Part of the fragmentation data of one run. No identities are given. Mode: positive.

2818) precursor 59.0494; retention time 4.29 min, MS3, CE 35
50.171 79
55.503 100
57.052 88

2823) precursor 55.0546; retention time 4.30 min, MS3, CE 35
52.149 100

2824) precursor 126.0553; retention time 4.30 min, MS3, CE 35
51.273 8
53.039 7
55.094 7
70.187 7
80.050 13
126.055 100

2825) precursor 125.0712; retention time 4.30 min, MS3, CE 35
62.569 15
80.050 37
125.071 100

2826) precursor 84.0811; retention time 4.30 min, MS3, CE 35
55.055 6
56.050 35
66.713 2
67.054 3
82.066 7
84.081 100

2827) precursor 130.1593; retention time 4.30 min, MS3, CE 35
50.104 70
57.070 100
58.501 61
90.632 71
113.160 70

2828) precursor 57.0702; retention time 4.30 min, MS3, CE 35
53.053 100
54.238 80
54.549 76

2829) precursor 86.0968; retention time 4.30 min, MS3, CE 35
51.768 75
52.662 79
55.163 75
55.444 86
57.303 100
59.099 92
59.476 81
60.306 94
60.333 79
60.877 78
63.945 90
67.751 83
71.789 82
74.439 76
75.863 88
77.082 88
79.202 75
80.098 81
80.843 82

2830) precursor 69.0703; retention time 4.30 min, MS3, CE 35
50.220 95
51.035 65
51.906 75
52.073 100
52.329 66
54.300 90
55.172 68
56.864 70
59.623 70

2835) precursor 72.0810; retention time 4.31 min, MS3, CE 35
51.484 3
55.055 9
56.050 13
57.058 18
70.065 18
72.081 100

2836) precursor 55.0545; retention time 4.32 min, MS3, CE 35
51.024 89
51.324 98
52.925 100

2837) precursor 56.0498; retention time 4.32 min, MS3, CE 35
56.050 100

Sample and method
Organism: Homo sapiens
MS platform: Thermo Fusion Tribrid Orbitrap
Sample: extract: 80% methanol with 0.1% formic acid; material: feces; treatment: defined diet; chromatography: Reversed phase; BEH C18 column (2.1 × 100 mm, 1.7 µm particle size; )
Data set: Global profiling for human feces
